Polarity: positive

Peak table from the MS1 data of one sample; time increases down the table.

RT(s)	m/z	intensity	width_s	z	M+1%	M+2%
959	529.434	1.8e1	9	-	-	-
960	688.684	4.3e1	5	-	-	-
960	631.600	4.0e1	4	-	-	-
960	547.509	2.7e1	3	-	-	-
960	145.960	2.2e1	7	-	-	-
960	715.702	1.5e1	5	-	-	-
960	548.524	5.0e1	12	-	-	-
960	676.672	4.8e1	11	-	-	-
960	551.539	4.6e1	6	-	-	-
960	112.519	3.2e1	8	-	-	-
960	500.515	2.2e1	4	-	-	-
960	115.963	1.5e1	6	-	-	-
960	101.011	1.1e1	7	-	-	-
960	661.477	8.7e0	5	-	-	-
961	617.582	4.4e1	6	-	-	-
961	630.598	4.3e1	4	-	-	-
961	661.638	3.5e1	4	-	-	-
961	572.517	3.3e1	3	-	-	-
961	639.668	3.1e1	5	-	-	-
961	718.730	2.7e1	7	-	-	-
961	532.495	2.7e1	5	-	-	-
961	629.581	2.5e1	3	-	-	-
961	573.518	2.3e1	5	-	-	-
961	685.645	2.1e1	4	-	-	-
961	557.474	1.9e1	4	-	-	-
961	607.603	5.9e1	17	-	-	-
961	616.581	5.6e1	12	-	-	-
961	619.601	5.0e1	14	-	-	-
961	560.518	3.6e1	4	-	-	-
961	692.688	3.4e1	5	-	-	-
961	583.595	3.2e1	5	-	-	-
961	535.507	2.7e1	4	-	-	-
961	732.739	2.4e1	4	-	-	-
961	715.204	2.2e1	3	-	-	-
961	486.504	1.3e1	6	-	-	-
961	494.823	9.1e0	4	-	-	-
962	579.571	4.8e1	11	-	-	-
962	496.486	4.2e1	5	-	-	-
962	600.554	4.2e1	4	-	-	-
962	563.539	3.7e1	6	-	-	-
962	587.535	3.6e1	7	-	-	-
962	508.490	3.6e1	10	-	-	-
962	638.660	5.3e1	4	-	-	-
962	140.999	4.3e1	12	-	-	-
962	539.541	3.7e1	5	-	-	-
962	651.663	3.2e1	5	-	-	-
963	522.512	5.1e1	8	-	-	-
963	565.564	4.3e1	5	-	-	-
963	649.655	3.3e1	7	-	-	-
964	644.616	5.6e1	12	-	-	-
964	628.583	3.7e1	3	-	-	-
964	603.583	3.6e1	3	-	-	-
964	702.688	3.3e1	5	-	-	-
964	138.981	1.7e1	8	-	-	-
964	261.135	1.1e1	3	-	-	-
964	581.588	5.6e1	7	-	-	-
964	614.560	4.4e1	6	-	-	-
964	577.561	4.2e1	3	-	-	-
964	586.530	3.8e1	4	-	-	-
964	597.612	3.6e1	5	-	-	-
964	336.311	1.2e1	3	-	-	-
965	528.559	2.2e1	4	-	-	-
965	105.956	1.5e1	8	-	-	-
965	593.589	5.5e1	38	-	-	-
965	652.668	5.1e1	4	-	-	-
965	647.640	5.0e1	6	-	-	-
965	674.648	4.5e1	4	-	-	-
965	570.474	2.1e1	5	-	-	-
965	217.110	1.8e1	6	-	-	-
965	485.395	1.5e1	5	-	-	-
966	630.606	5.1e1	7	-	-	-
966	678.685	4.5e1	4	-	-	-
966	508.497	3.2e1	5	-	-	-
966	525.521	3.1e1	5	-	-	-
966	659.635	2.1e1	3	-	-	-
966	671.647	2.1e1	5	-	-	-
966	693.717	1.8e1	5	-	-	-
966	540.554	6.0e1	15	-	-	-
966	569.597	4.1e1	5	-	-	-
966	553.563	3.8e1	12	-	-	-
966	627.551	3.0e1	6	-	-	-
966	708.711	2.9e1	7	-	-	-
966	511.504	2.1e1	6	-	-	-
967	587.543	2.9e1	8	-	-	-
967	706.738	2.6e1	6	-	-	-
967	494.467	2.5e1	6	-	-	-
967	142.991	1.7e1	7	-	-	-
967	565.554	5.0e1	17	-	-	-
967	534.513	4.2e1	4	-	-	-
967	603.572	4.0e1	4	-	-	-
967	146.983	3.5e1	12	-	-	-
967	509.489	2.7e1	11	-	-	-
967	716.725	2.1e1	5	-	-	-
967	472.490	1.5e1	6	-	-	-
967	101.013	1.1e1	4	-	-	-
968	662.666	5.6e1	10	-	-	-
968	674.671	5.1e1	3	-	-	-
968	660.642	5.1e1	12	-	-	-
968	526.543	4.9e1	4	-	-	-
968	666.686	4.3e1	5	-	-	-
968	496.478	3.7e1	5	-	-	-
968	704.712	3.4e1	3	-	-	-
968	215.129	9.1e0	3	-	-	-
968	656.608	4.4e1	8	-	-	-
968	563.537	4.2e1	3	-	-	-
968	678.698	4.1e1	4	-	-	-
968	617.583	3.7e1	9	-	-	-
968	684.639	3.0e1	5	-	-	-
968	573.527	2.6e1	4	-	-	-
969	406.340	5.1e1	6	-	-	-
969	584.601	2.5e1	5	-	-	-
969	284.912	1.8e1	5	-	-	-
969	453.789	1.3e1	2	-	-	-
969	499.510	1.1e1	3	-	-	-
969	688.668	4.2e1	12	-	-	-
969	631.609	3.9e1	8	-	-	-
969	639.666	3.2e1	6	-	-	-
969	250.185	2.1e1	5	-	-	-
969	505.448	1.7e1	6	-	-	-
969	515.433	1.3e1	6	-	-	-
970	650.660	5.6e1	8	-	-	-
970	591.567	5.3e1	17	-	-	-
970	654.621	4.4e1	5	-	-	-
970	551.538	3.9e1	8	-	-	-
970	645.608	3.9e1	9	-	-	-
970	688.686	3.3e1	4	-	-	-
970	542.563	2.5e1	4	-	-	-
970	339.349	2.0e1	8	-	-	-
970	500.522	1.5e1	5	-	-	-
970	733.753	9.1e0	4	-	-	-
970	577.556	4.6e1	10	-	-	-
970	560.516	4.3e1	7	-	-	-
970	927.242	2.5e1	7	-	-	-
970	102.130	1.9e1	8	-	-	-
970	492.452	1.9e1	7	-	-	-
970	327.251	1.1e1	6	-	-	-
971	653.675	3.0e1	6	-	-	-
971	715.211	1.8e1	9	-	-	-
971	512.515	4.4e1	4	-	-	-
971	589.544	3.8e1	7	-	-	-
971	537.521	3.6e1	11	-	-	-
971	182.192	3.6e1	10	-	-	-
971	558.509	3.2e1	5	-	-	-
971	549.529	3.1e1	8	-	-	-
971	701.671	2.8e1	2	-	-	-
971	713.674	1.9e1	6	-	-	-
971	577.394	1.4e1	7	-	-	-
971	498.395	1.0e1	4	-	-	-
972	660.650	5.7e1	13	-	-	-
972	674.654	4.6e1	6	-	-	-
972	584.616	2.9e1	5	-	-	-
972	519.467	2.2e1	7	-	-	-
972	371.277	2.1e1	6	-	-	-
972	685.628	2.0e1	3	-	-	-
972	517.466	1.9e1	4	-	-	-
972	186.982	1.6e1	5	-	-	-
972	142.996	1.6e1	6	-	-	-
972	751.539	1.4e1	4	-	-	-
972	662.654	5.3e1	5	-	-	-
972	512.528	3.8e1	10	-	-	-
972	716.703	2.8e1	6	-	-	-
972	498.507	2.8e1	6	-	-	-
972	654.719	1.5e1	4	-	-	-
973	692.695	5.6e1	5	-	-	-
973	690.680	4.6e1	7	-	-	-
973	574.540	4.3e1	4	-	-	-
973	615.572	3.1e1	7	-	-	-
973	547.503	2.8e1	10	-	-	-
973	587.546	2.7e1	6	-	-	-
973	609.606	5.1e1	4	-	-	-
973	621.614	5.1e1	19	-	-	-
973	633.623	4.2e1	3	-	-	-
973	523.509	4.1e1	10	-	-	-
973	507.465	2.4e1	4	-	-	-
973	445.342	2.2e1	4	-	-	-
974	143.961	4.8e1	3	-	-	-
974	565.547	4.7e1	3	-	-	-
974	548.527	4.3e1	4	-	-	-
974	628.584	3.9e1	3	-	-	-
974	539.548	3.7e1	5	-	-	-
974	506.480	2.9e1	11	-	-	-
974	544.485	2.6e1	5	-	-	-
974	243.894	2.5e1	3	-	-	-
974	141.987	2.5e1	4	-	-	-
974	313.244	2.4e1	7	-	-	-
974	708.640	2.2e1	4	-	-	-
974	101.510	1.1e1	5	-	-	-
974	664.679	4.6e1	5	-	-	-
974	645.628	3.8e1	7	-	-	-
974	601.549	3.5e1	10	-	-	-
974	496.485	3.4e1	5	-	-	-
974	541.563	1.8e1	5	-	-	-
974	516.462	1.6e1	5	-	-	-
974	759.735	1.3e1	5	-	-	-
975	676.680	5.1e1	7	-	-	-
975	406.336	4.9e1	5	-	-	-
975	644.611	4.8e1	14	-	-	-
975	645.613	4.6e1	3	-	-	-
975	586.536	4.1e1	11	-	-	-
975	651.667	3.9e1	4	-	-	-
